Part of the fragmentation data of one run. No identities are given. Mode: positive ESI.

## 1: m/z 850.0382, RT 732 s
808.0018 100
850.0425 43
808.9941 14
543.9667 6
675.9849 6
810.0076 4

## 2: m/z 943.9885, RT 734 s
943.9958 100
471.8721 8
682.8289 6
789.9855 6
796.7841 6
671.7314 6
337.0966 6
796.1577 6
921.8069 5
394.9915 5
893.4864 5
670.7297 5
688.6502 5
348.9181 4
834.5579 4
636.6797 4
738.1719 4
599.6887 4

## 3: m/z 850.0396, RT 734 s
808.0007 100
850.0405 25
809.0119 20
675.9783 13
431.9403 5
175.9883 5
245.9393 5
451.9515 4
583.9714 4

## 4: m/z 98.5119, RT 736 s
96.0099 100
87.0048 91
81.0324 11
97.0079 9
88.0107 9
87.9673 7

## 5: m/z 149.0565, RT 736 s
149.0589 100
105.0328 26
106.0259 4
122.0251 2
108.9908 2
145.0318 2
139.0112 1
77.0292 1
120.0094 1
126.9670 1

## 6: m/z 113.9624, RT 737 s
90.9478 100
113.9639 92
108.9574 39
99.0186 5
100.9430 4

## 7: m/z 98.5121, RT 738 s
96.0098 100
87.0039 59
90.9496 11
95.0112 8
86.0073 6
90.0095 5
80.9718 5

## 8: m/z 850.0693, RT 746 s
807.9973 100
809.0090 18
675.9774 10
655.9831 9
523.9538 6

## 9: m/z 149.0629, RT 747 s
149.0590 100
105.0329 21
106.0344 3
97.0052 3
139.9829 2
125.0218 2
105.0084 2
120.9817 1
144.9829 1
104.0074 1
122.0199 1
137.9610 1

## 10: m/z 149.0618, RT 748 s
149.0596 100
105.0350 34
106.0449 3
135.0746 2
121.9707 2
132.0008 2
114.9827 2
125.0355 2

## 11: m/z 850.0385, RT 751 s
808.0002 100
850.0469 18
809.0032 11
675.9888 9
807.9126 8
245.9366 6
319.9323 5
451.9615 5
246.9208 4
431.9482 4

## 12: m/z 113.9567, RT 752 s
90.9476 100
108.9595 19
100.9461 18
100.0285 7
91.9480 7
101.9437 6
111.0124 6
99.0061 5

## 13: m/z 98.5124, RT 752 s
96.0084 100
87.0031 73
88.9497 16
90.9453 14

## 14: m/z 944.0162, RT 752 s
851.4874 100
376.9597 89
689.9240 80
518.7635 71
149.0601 69
586.9969 69
601.0437 69
926.9733 69
105.0331 66
757.7062 66
772.6610 63
661.4062 60
781.6876 60
829.5820 60
860.2214 60
830.2914 57
861.8488 57
922.0305 57

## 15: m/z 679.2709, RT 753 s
365.1345 100
337.1057 65
338.1077 30
366.1377 7
367.1481 6
466.5022 6
525.9269 5
632.8310 5
170.0503 4
651.5345 4
548.4517 4
660.5276 4
527.0209 4

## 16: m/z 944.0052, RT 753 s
943.9913 100
922.0002 17
462.7106 9
552.8204 8
605.8314 8
488.5374 8
695.9003 7
824.3666 7
662.6902 7
701.8276 7
711.3780 7
782.4813 6
843.8104 6
845.5933 6
688.5431 6
692.7499 6
549.7831 6
757.6451 6

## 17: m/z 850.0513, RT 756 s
807.9998 100
850.0533 24
809.0030 15
675.9702 5

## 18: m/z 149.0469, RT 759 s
105.0334 100
77.0355 20
132.0036 13

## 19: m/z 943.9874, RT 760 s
943.9946 100
839.3713 11
763.2337 10
372.8706 10
794.1669 8
853.9835 8
451.4763 8
755.2435 7
732.6957 7
779.1892 7
317.3289 6
629.6709 6
632.9306 6
749.7985 6
149.0608 6
731.1849 6
364.8412 6
364.8973 6

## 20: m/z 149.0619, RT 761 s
149.0588 100
105.0341 25
84.9624 3
141.0945 2
89.0535 2
132.0381 2
130.0035 1

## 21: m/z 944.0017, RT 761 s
791.2029 100
848.8257 100
371.2312 90
718.1059 87
830.9036 87
388.7728 81
742.5189 77
830.9905 77
831.2900 77
583.6110 74
639.9210 74
394.8599 71
881.4614 65
922.0605 65
292.9547 61
434.9786 61
910.9031 61
921.9803 61

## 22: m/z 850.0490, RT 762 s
807.9995 100
850.0425 55
808.9949 18
675.9909 8
807.9097 7
810.0089 7
563.9662 7
245.9397 4

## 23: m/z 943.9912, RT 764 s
943.9907 100
604.8691 10
852.1854 9
233.0784 8
555.1590 7
820.7054 7
752.5751 6
454.6970 6
365.1032 6
472.8677 6
788.3898 6
922.0378 6
847.4413 6
850.0594 6
459.4525 5
499.7772 5
552.5835 5
643.1685 5

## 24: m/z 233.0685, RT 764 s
209.0659 100
105.0348 80
197.0119 62
215.0247 61
227.0434 39
170.9159 38
218.0702 38
207.0564 34
97.0081 33
180.0057 30
198.0175 29
187.1090 28
228.9671 26
210.9453 25
204.0191 24
229.9409 24
164.0811 22
211.9361 22

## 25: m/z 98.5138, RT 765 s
96.0087 100
87.0039 95
86.0042 34
88.0044 20
97.0041 18
86.8804 16

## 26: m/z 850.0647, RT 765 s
808.0017 100
808.9991 21
675.9799 11
299.9238 6
234.9620 5
319.9331 5
563.9658 5
807.9032 5
431.9521 4

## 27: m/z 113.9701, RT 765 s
90.9470 100
108.9578 31

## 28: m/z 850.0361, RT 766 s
807.9994 100
850.0424 35
808.9963 29
675.9768 20
245.9354 13
431.9557 4

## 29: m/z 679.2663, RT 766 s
365.1356 100
337.1017 52
366.1405 33
338.1153 11
440.8156 7
575.9897 7
404.8044 7
353.9313 6
366.0448 6
655.1281 6
630.8342 6
231.0543 5
417.7065 5
390.8597 5
365.0613 5
512.7052 5
337.1514 5
384.0013 5

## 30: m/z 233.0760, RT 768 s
233.0790 100
105.0349 13
215.0195 12
132.9681 9
197.0007 9
164.0389 8
207.0515 8
200.9175 7
226.9506 7
188.9228 7
209.0717 6
218.0695 6
126.9563 5
208.9225 5

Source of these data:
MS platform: maXis
Run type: blank
Project: Danone fermentation study
Keywords: fecal, fermentation, fermented foods
Repository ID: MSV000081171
